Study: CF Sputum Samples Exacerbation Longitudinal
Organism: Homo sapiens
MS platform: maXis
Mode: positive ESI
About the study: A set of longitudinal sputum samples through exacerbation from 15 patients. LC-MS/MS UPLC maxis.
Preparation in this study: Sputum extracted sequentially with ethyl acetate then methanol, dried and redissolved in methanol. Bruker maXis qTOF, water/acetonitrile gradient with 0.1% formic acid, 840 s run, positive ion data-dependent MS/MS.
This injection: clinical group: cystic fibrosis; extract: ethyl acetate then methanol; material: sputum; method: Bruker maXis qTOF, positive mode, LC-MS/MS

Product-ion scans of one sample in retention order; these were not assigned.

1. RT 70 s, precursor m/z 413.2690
BEGIN PEAKS
* 371.8783;53.3
* 370.8894;79.2
* 352.8760;79.2
* 343.8027;47.5
* 341.2539;49.2
* 337.8507;48.3
* 336.8966;65.0
* 334.8629;100.0
* 332.8602;46.7
* 328.9299;54.2
* 326.6527;48.3
* 322.3971;55.0
* 321.3688;45.0
* 320.9123;48.3
* 318.8877;54.2
* 317.8535;76.7
* 316.8680;58.3
* 315.8167;56.7
* 307.1029;55.0
* 301.1400;49.2
* 299.8950;49.2
* 296.8766;52.5
* 295.9173;67.5
* 290.9027;57.5
* 290.3463;46.7
* 282.1108;56.7
* 272.9374;46.7
* 271.1583;82.5
* 267.2302;48.3
* 260.9077;52.5
* 255.1916;44.2
* 242.9123;52.5
* 153.1263;46.7
* 141.9647;47.5
* 135.1135;54.2
* 129.0301;46.7
END PEAKS

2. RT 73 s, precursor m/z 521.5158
BEGIN PEAKS
* 510.0108;58.2
* 508.7980;32.7
* 507.5085;68.5
* 499.0811;40.6
* 498.4930;100.0
* 494.8309;29.7
* 481.1978;33.9
* 480.4865;69.7
* 476.8160;29.7
* 451.4968;68.5
* 447.3525;30.9
* 443.1112;29.7
* 442.4854;69.7
* 441.2029;40.0
* 435.3076;32.7
* 433.4784;36.4
* 425.8412;45.5
* 424.8371;30.3
* 424.7961;30.9
* 424.4842;46.1
* 421.8111;34.5
* 417.8557;30.9
* 409.8274;35.8
* 399.9603;30.3
* 397.8388;38.2
* 396.8658;56.3
* 395.4857;35.2
* 376.1389;33.9
* 375.0512;33.3
* 368.9787;30.9
* 344.2235;29.1
* 340.1665;46.1
* 335.1237;35.8
* 279.1404;29.7
* 167.9236;35.8
* 147.0821;36.4
END PEAKS

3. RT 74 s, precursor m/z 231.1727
BEGIN PEAKS
* 212.9223;41.9
* 210.9377;43.6
* 206.9363;34.7
* 204.9513;37.9
* 203.9468;32.3
* 201.9515;39.5
* 196.9425;37.9
* 196.9062;30.6
* 194.9050;51.6
* 193.9626;62.1
* 191.9455;100.0
* 186.9332;84.7
* 183.9778;54.8
* 183.9145;37.1
* 178.9352;34.7
* 176.9389;32.3
* 171.9317;63.7
* 165.9104;34.7
* 164.9272;47.6
* 160.9796;43.6
* 160.9155;43.6
* 158.9299;34.7
* 156.9748;36.3
* 155.9192;54.8
* 150.9179;31.4
* 143.9612;50.8
* 134.9424;70.2
* 133.9777;56.4
* 132.9294;47.6
* 124.0758;33.1
* 118.0003;37.1
* 115.9683;32.3
* 112.0500;41.9
* 110.0764;46.0
* 105.0344;50.0
* 93.0704;34.7
END PEAKS

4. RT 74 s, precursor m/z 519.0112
BEGIN PEAKS
* 517.3004;57.7
* 512.8327;46.3
* 507.5209;100.0
* 498.5037;61.8
* 498.4277;43.1
* 480.5015;70.8
* 477.7682;42.3
* 475.2485;42.3
* 466.4992;41.5
* 456.9544;55.3
* 453.8159;48.8
* 451.5087;45.5
* 449.8394;42.3
* 442.8640;50.4
* 442.5039;60.2
* 441.8427;42.3
* 440.9897;43.1
* 440.9103;53.7
* 433.4784;43.9
* 427.8698;48.0
* 424.8289;56.9
* 421.6558;52.8
* 421.0390;52.1
* 414.3482;41.5
* 412.8264;63.4
* 411.8040;40.6
* 407.8134;52.1
* 400.9241;48.8
* 400.2828;43.1
* 378.3460;40.6
* 369.3955;44.7
* 354.8797;46.3
* 342.0411;42.3
* 331.1208;43.1
* 276.1558;40.6
* 252.2751;54.5
END PEAKS

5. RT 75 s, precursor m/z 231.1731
BEGIN PEAKS
* 217.0748;24.7
* 214.9191;35.7
* 212.9194;24.0
* 206.9792;31.8
* 200.9467;47.4
* 196.9229;33.8
* 194.9478;37.7
* 194.9061;45.5
* 191.9460;31.2
* 190.9312;29.9
* 185.9238;26.6
* 182.9375;31.8
* 179.9323;31.2
* 178.9752;29.9
* 178.9211;44.2
* 176.9442;29.9
* 175.9132;32.5
* 174.9879;36.4
* 170.9676;32.5
* 170.0450;35.7
* 169.0344;34.4
* 168.9314;26.0
* 158.9319;69.5
* 150.9155;31.8
* 146.9156;34.4
* 144.0022;44.2
* 142.9862;42.8
* 140.9560;33.8
* 134.9447;100.0
* 132.9041;53.9
* 128.9465;27.9
* 116.9455;37.7
* 112.0057;26.6
* 109.1034;83.8
* 99.9554;28.6
* 97.9559;40.9
END PEAKS

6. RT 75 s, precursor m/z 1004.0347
BEGIN PEAKS
* 987.1835;11.9
* 956.3203;4.9
* 951.3356;3.8
* 946.8598;3.8
* 946.5353;4.9
* 946.4557;5.4
* 946.1190;4.9
* 946.0639;7.0
* 945.0678;12.4
* 944.9919;37.0
* 944.6137;3.5
* 944.3629;7.6
* 944.1342;13.8
* 943.9964;100.0
* 943.8370;16.8
* 937.2393;4.1
* 932.8151;5.1
* 928.1042;8.9
* 927.8557;4.3
* 900.5616;12.4
* 857.7887;10.3
* 855.6160;5.4
* 831.6738;15.4
* 815.6585;10.8
* 738.4910;15.9
* 672.8322;12.4
* 662.7164;10.3
* 658.0062;10.3
* 617.1368;10.0
* 497.7970;17.0
* 382.4410;9.7
* 366.1438;9.2
END PEAKS

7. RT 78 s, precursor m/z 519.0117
BEGIN PEAKS
* 517.2997;43.2
* 510.2670;44.9
* 507.5073;100.0
* 499.7660;60.2
* 499.0099;44.1
* 498.5210;51.7
* 482.1806;51.7
* 480.4730;53.4
* 474.8013;48.3
* 451.4994;44.9
* 450.6840;51.7
* 448.8734;47.5
* 443.8404;44.1
* 442.4968;49.1
* 439.6784;66.1
* 435.8373;49.1
* 435.8019;46.6
* 434.8220;42.4
* 432.5011;52.5
* 429.8398;44.9
* 428.8789;44.1
* 428.8460;46.6
* 422.8786;52.5
* 417.3514;59.3
* 413.2632;46.6
* 411.8444;56.8
* 407.8222;46.6
* 398.8665;61.0
* 395.4834;48.3
* 386.4759;46.6
* 374.4618;65.2
* 361.8154;41.5
* 361.7586;42.4
* 334.9925;53.4
* 291.1539;45.8
* 253.1926;44.9
END PEAKS

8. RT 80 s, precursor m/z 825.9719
BEGIN PEAKS
* 825.9710;100.0
* 822.0254;13.2
* 763.1881;14.7
* 711.6229;21.6
* 709.6705;27.0
* 698.7805;27.0
* 693.9961;24.0
* 687.6720;18.1
* 680.8679;19.1
* 672.7032;23.5
* 669.7075;6.9
* 664.7211;21.6
* 660.7863;28.4
* 645.7353;21.6
* 644.0234;19.1
* 639.8923;23.0
* 622.0560;19.6
* 622.0212;15.7
* 611.2036;33.8
* 556.6401;2.9
* 546.2883;32.3
* 530.7985;20.6
* 524.2939;20.1
* 414.2793;15.2
* 283.0978;16.2
* 207.1453;27.9
* 203.0525;23.0
* 88.9488;25.0
END PEAKS

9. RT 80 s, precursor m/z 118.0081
BEGIN PEAKS
* 97.9913;100.0
* 97.4935;52.8
END PEAKS

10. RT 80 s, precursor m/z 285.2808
BEGIN PEAKS
* 272.9407;75.7
* 270.9322;53.2
* 270.1204;70.3
* 269.9373;67.6
* 269.1237;55.9
* 264.9739;54.1
* 262.9613;53.2
* 262.9270;88.3
* 261.0583;73.9
* 260.9185;100.0
* 252.9046;53.2
* 251.9086;56.7
* 245.9397;56.7
* 244.9218;94.6
* 242.9526;54.1
* 234.9268;52.2
* 229.1728;48.7
* 228.9319;56.7
* 225.9335;52.2
* 223.9516;52.2
* 216.8901;64.8
* 215.8947;48.7
* 214.9366;50.4
* 209.0574;55.9
* 205.9183;54.1
* 198.9445;64.8
* 191.9445;59.5
* 188.9071;47.8
* 179.0684;69.4
* 167.1431;62.2
* 156.9549;50.4
* 153.1387;60.4
* 142.0501;51.4
* 139.1147;55.9
* 128.9917;48.7
* 121.1055;57.7
END PEAKS

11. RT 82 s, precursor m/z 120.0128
BEGIN PEAKS
* 117.9333;25.0
* 116.9318;100.0
* 106.0670;31.7
* 103.0552;29.2
* 100.9527;56.7
* 98.0800;14.2
END PEAKS

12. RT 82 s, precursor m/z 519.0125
BEGIN PEAKS
* 508.8070;39.1
* 507.5329;34.6
* 507.4932;51.3
* 498.9945;36.5
* 498.5090;67.3
* 488.2390;41.7
* 481.8441;37.8
* 480.4950;45.5
* 477.2289;39.7
* 475.8561;42.3
* 475.4307;34.6
* 452.4899;35.3
* 446.7508;45.5
* 442.4881;100.0
* 440.8936;46.8
* 436.9369;35.3
* 425.0299;37.8
* 424.4967;41.0
* 418.8408;45.5
* 417.3188;49.4
* 416.9124;40.4
* 416.8474;43.6
* 408.2858;37.2
* 405.8646;34.0
* 399.7335;34.0
* 395.4864;47.4
* 386.9964;35.9
* 386.8203;43.6
* 386.0887;37.8
* 368.9787;41.0
* 366.8486;48.7
* 357.0425;41.0
* 335.1164;37.8
* 317.1089;47.4
* 254.1499;34.0
* 229.1216;36.5
END PEAKS

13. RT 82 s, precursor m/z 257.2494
BEGIN PEAKS
* 252.9487;37.4
* 251.0502;47.0
* 248.9391;28.9
* 236.9528;53.0
* 235.9345;30.1
* 234.9420;59.6
* 232.9361;33.1
* 231.9257;33.7
* 223.1898;41.6
* 218.9384;39.2
* 217.9494;28.9
* 216.9253;35.5
* 201.9243;29.5
* 200.9294;53.6
* 199.9422;30.1
* 198.9252;100.0
* 194.9161;41.6
* 187.9019;31.9
* 185.9347;41.6
* 183.9184;36.7
* 182.9373;32.5
* 178.9233;36.1
* 167.1019;31.3
* 163.9628;38.5
* 156.9449;43.4
* 156.9200;33.1
* 142.9872;41.6
* 140.9215;40.4
* 138.9246;30.7
* 134.9447;30.7
* 133.9823;36.7
* 124.9930;42.2
* 110.0304;31.3
* 101.9530;51.8
* 101.0227;35.5
* 93.0608;37.4
END PEAKS

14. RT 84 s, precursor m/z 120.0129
BEGIN PEAKS
* 117.9290;41.4
* 116.9298;100.0
* 106.0629;36.2
END PEAKS

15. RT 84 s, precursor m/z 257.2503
BEGIN PEAKS
* 254.9548;37.7
* 252.9489;32.9
* 236.9546;100.0
* 235.9497;24.6
* 234.9479;51.3
* 231.8923;27.6
* 230.1138;25.9
* 225.0161;24.6
* 218.9405;30.7
* 217.9054;24.6
* 216.9312;25.4
* 212.9252;28.1
* 211.1632;25.0
* 201.9490;29.4
* 198.9249;41.7
* 191.9418;27.2
* 188.9759;24.1
* 187.0245;24.6
* 170.9728;23.7
* 169.1379;24.1
* 165.9052;25.0
* 162.0064;25.4
* 158.9292;36.0
* 155.9914;26.8
* 151.0231;23.7
* 140.9185;25.9
* 134.9400;23.7
* 131.9651;27.2
* 130.9383;23.2
* 124.9745;61.4
* 115.9725;28.5
* 113.9646;23.2
* 111.0452;23.2
* 106.9625;25.0
* 101.1107;25.4
* 95.0915;23.7
END PEAKS

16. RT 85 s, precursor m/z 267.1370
BEGIN PEAKS
* 264.9156;25.7
* 254.9604;27.9
* 250.9650;30.7
* 236.9501;26.2
* 231.9348;30.7
* 230.9296;27.9
* 218.9415;31.8
* 215.9152;32.4
* 213.9370;33.5
* 210.9167;40.8
* 204.9570;27.4
* 203.9156;71.5
* 202.9193;25.7
* 200.9340;55.9
* 191.9556;31.8
* 191.9197;31.8
* 187.1088;34.6
* 185.9075;31.3
* 185.1350;30.7
* 184.9590;26.2
* 171.9709;30.7
* 166.9013;35.7
* 166.0847;28.5
* 156.8900;45.2
* 146.9132;25.7
* 146.0581;40.8
* 145.9283;27.4
* 142.9386;49.7
* 134.9551;44.1
* 134.9193;40.2
* 131.9811;34.1
* 130.0948;36.3
* 130.0698;35.7
* 120.0827;100.0
* 114.9568;29.6
* 109.9887;25.1
END PEAKS

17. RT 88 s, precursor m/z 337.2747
BEGIN PEAKS
* 330.9281;48.8
* 312.9187;46.3
* 309.9076;49.6
* 308.9203;47.9
* 304.9027;56.2
* 303.9443;43.0
* 299.9122;46.3
* 297.9038;59.5
* 296.9252;88.4
* 294.9035;43.8
* 292.9046;49.6
* 283.9087;46.3
* 272.2539;60.4
* 269.9193;100.0
* 267.1163;58.7
* 263.8897;50.4
* 260.9431;50.4
* 258.8971;52.1
* 257.8947;45.5
* 254.9215;50.4
* 248.8916;60.4
* 243.8779;53.7
* 231.0899;42.1
* 229.0282;50.4
* 228.9258;52.1
* 216.9165;51.2
* 207.0938;46.3
* 204.1202;60.4
* 200.9848;43.0
* 181.0552;50.4
* 180.9508;43.0
* 170.9415;54.5
* 156.9424;45.5
* 140.9611;47.9
* 136.9356;51.2
* 134.9424;42.1
END PEAKS

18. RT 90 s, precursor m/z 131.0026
BEGIN PEAKS
* 119.6621;16.0
* 116.9301;100.0
* 88.9526;33.6
END PEAKS

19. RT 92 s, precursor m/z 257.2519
BEGIN PEAKS
* 254.9595;33.3
* 245.1133;34.3
* 237.9503;27.9
* 236.9500;100.0
* 234.9400;85.6
* 234.8017;31.8
* 232.9634;27.9
* 230.9406;27.9
* 221.0187;26.9
* 219.9372;28.9
* 216.9338;50.7
* 207.9338;31.8
* 203.9293;26.9
* 200.9509;37.8
* 200.9281;79.6
* 200.0126;27.9
* 198.9271;67.7
* 194.9073;52.7
* 193.9099;34.8
* 188.9728;26.4
* 185.9333;26.9
* 173.9247;28.9
* 173.0557;27.9
* 168.9439;28.9
* 168.9175;28.4
* 158.9316;55.2
* 157.1344;28.4
* 156.9773;28.4
* 134.9424;29.3
* 133.9800;39.8
* 124.9730;28.9
* 119.0511;29.9
* 117.0941;27.4
* 116.9349;29.3
* 111.1208;33.8
* 88.9563;30.8
END PEAKS

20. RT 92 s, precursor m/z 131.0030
BEGIN PEAKS
* 120.9675;46.1
* 116.9322;100.0
* 46.0190;4.2
END PEAKS

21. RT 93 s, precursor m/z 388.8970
BEGIN PEAKS
* 370.8852;28.1
* 364.1245;26.2
* 361.2024;31.2
* 360.8772;30.3
* 359.2533;26.2
* 356.3584;29.0
* 354.8872;35.7
* 353.3742;36.6
* 341.8534;28.1
* 340.4052;32.6
* 334.8632;28.5
* 329.8979;32.6
* 328.8894;24.0
* 327.8984;29.0
* 320.8838;24.9
* 316.8573;27.1
* 314.8570;29.4
* 298.9170;31.2
* 295.9001;28.5
* 290.9106;27.1
* 284.8686;24.4
* 281.8869;33.0
* 277.1456;27.6
* 276.8872;42.1
* 273.8532;38.9
* 254.9310;27.1
* 246.1176;26.7
* 240.8694;30.8
* 236.1149;31.2
* 205.9612;25.3
* 200.0801;28.5
* 194.9117;26.7
* 170.9754;24.9
* 169.0655;34.4
* 155.0062;27.1
* 149.0250;100.0
END PEAKS

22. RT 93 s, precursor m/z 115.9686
BEGIN PEAKS
* 115.9726;100.0
* 99.0006;79.7
* 98.9769;85.2
END PEAKS

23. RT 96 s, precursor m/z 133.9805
BEGIN PEAKS
* 133.9800;100.0
* 128.9894;26.0
* 124.9753;60.1
* 120.9447;32.2
* 116.9329;50.5
* 115.9696;49.0
* 110.9760;18.3
* 108.9611;39.4
* 107.0448;5.8
* 106.9666;80.8
* 105.0691;31.2
* 101.9389;24.5
* 89.9483;9.1
* 88.9551;53.4
END PEAKS

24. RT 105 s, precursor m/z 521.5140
BEGIN PEAKS
* 519.3023;54.2
* 508.0127;74.0
* 507.5066;81.7
* 503.7335;48.1
* 498.9986;100.0
* 498.4948;42.7
* 494.8460;42.7
* 480.4903;50.4
* 478.1641;63.4
* 470.7514;44.3
* 460.9920;54.2
* 457.5076;48.9
* 456.0402;44.3
* 455.4199;58.0
* 453.4937;53.4
* 443.8404;43.5
* 442.4935;52.7
* 438.3066;50.4
* 437.8401;48.1
* 433.4867;42.0
* 429.3365;44.3
* 423.4845;41.2
* 418.4824;54.2
* 408.3502;42.7
* 407.8326;79.4
* 406.4060;56.5
* 404.4905;49.6
* 402.0805;48.1
* 396.3347;42.0
* 395.4823;44.3
* 386.4759;51.1
* 375.8880;41.2
* 375.8495;42.7
* 264.9059;39.7
* 248.0923;96.2
* 185.1214;53.4
END PEAKS

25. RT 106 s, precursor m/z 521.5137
BEGIN PEAKS
* 508.5332;31.7
* 507.4990;58.2
* 503.8362;33.2
* 461.8299;35.6
* 455.3095;29.3
* 451.4989;53.9
* 439.8412;30.3
* 437.7901;28.9
* 433.4701;30.3
* 432.9027;31.7
* 428.8318;29.8
* 424.4885;38.0
* 421.8520;27.4
* 421.3330;34.6
* 416.7133;35.6
* 414.7250;30.3
* 413.8298;29.8
* 411.8807;38.0
* 409.8355;32.7
* 407.8303;43.3
* 404.9870;29.3
* 404.4825;27.9
* 401.8052;29.3
* 399.9524;28.9
* 396.4814;35.6
* 395.4881;100.0
* 391.8270;28.4
* 385.8345;28.4
* 382.8498;31.2
* 368.9749;38.5
* 365.8620;31.7
* 357.2907;27.9
* 352.8431;40.9
* 295.3082;38.9
* 267.1065;31.2
* 261.0942;28.4
END PEAKS

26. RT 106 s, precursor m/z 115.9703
BEGIN PEAKS
* 100.9507;100.0
END PEAKS

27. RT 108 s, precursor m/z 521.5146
BEGIN PEAKS
* 519.3113;16.9
* 507.9993;21.5
* 507.4940;20.9
* 505.0208;16.9
* 498.5136;20.2
* 493.2384;18.9
* 491.4985;19.5
* 489.9951;19.9
* 480.4776;21.2
* 475.3353;20.5
* 475.2441;16.2
* 475.1704;20.2
* 472.8480;17.2
* 461.8299;17.9
* 451.9976;16.9
* 451.5007;100.0
* 447.8409;16.9
* 443.4883;17.6
* 436.8204;19.5
* 431.8267;20.5
* 428.8954;26.1
* 425.8418;16.2
* 424.9807;17.2
* 424.4773;18.5
* 418.8448;21.5
* 416.3437;21.2
* 408.8450;22.2
* 405.4477;21.9
* 396.0020;17.2
* 395.4886;26.8
* 389.8126;18.2
* 380.3811;22.5
* 372.9805;19.5
* 364.4359;19.5
* 362.3531;20.9
* 322.8976;16.6
END PEAKS

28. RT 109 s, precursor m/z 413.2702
BEGIN PEAKS
* 391.7876;51.2
* 381.2860;48.8
* 372.8888;61.8
* 371.8322;48.8
* 370.8031;50.4
* 368.8972;47.1
* 367.8480;56.9
* 359.2609;48.8
* 352.8765;71.5
* 351.9428;49.6
* 350.8795;44.7
* 349.8886;44.7
* 345.8205;52.1
* 339.1835;47.1
* 335.8726;44.7
* 334.8647;46.3
* 329.8835;52.1
* 329.1031;46.3
* 328.8469;55.3
* 324.9033;52.1
* 321.3937;56.1
* 317.8535;56.1
* 316.8556;55.3
* 310.9161;48.8
* 310.1411;66.7
* 304.3365;45.5
* 290.9061;54.5
* 288.8899;100.0
* 284.8820;44.7
* 274.9104;52.8
* 229.0885;44.7
* 214.9250;44.7
* 176.0188;47.1
* 174.9590;62.6
* 110.0722;69.1
* 95.0973;46.3
END PEAKS

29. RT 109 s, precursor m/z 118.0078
BEGIN PEAKS
* 115.9705;100.0
* 97.9933;70.0
END PEAKS

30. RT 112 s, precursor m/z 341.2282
BEGIN PEAKS
* 332.7126;19.6
* 321.9077;39.2
* 320.9219;22.2
* 320.2174;32.0
* 314.2323;20.3
* 313.2103;28.1
* 312.9050;20.3
* 299.8999;21.9
* 298.8929;23.5
* 297.1990;25.8
* 294.9150;25.8
* 294.1261;20.6
* 285.1945;27.8
* 284.1971;20.6
* 281.1823;19.0
* 279.1902;21.9
* 276.1788;19.0
* 274.9269;19.0
* 270.8536;21.6
* 262.9627;20.3
* 262.9380;26.1
* 260.9157;19.3
* 256.9004;25.5
* 254.1753;19.9
* 251.9181;21.2
* 251.8675;23.2
* 244.1079;20.9
* 236.1747;21.6
* 211.9361;22.9
* 205.9212;23.5
* 186.1247;19.0
* 185.1314;48.7
* 182.0528;22.5
* 162.0773;25.2
* 141.0745;21.9
* 110.0716;100.0
END PEAKS
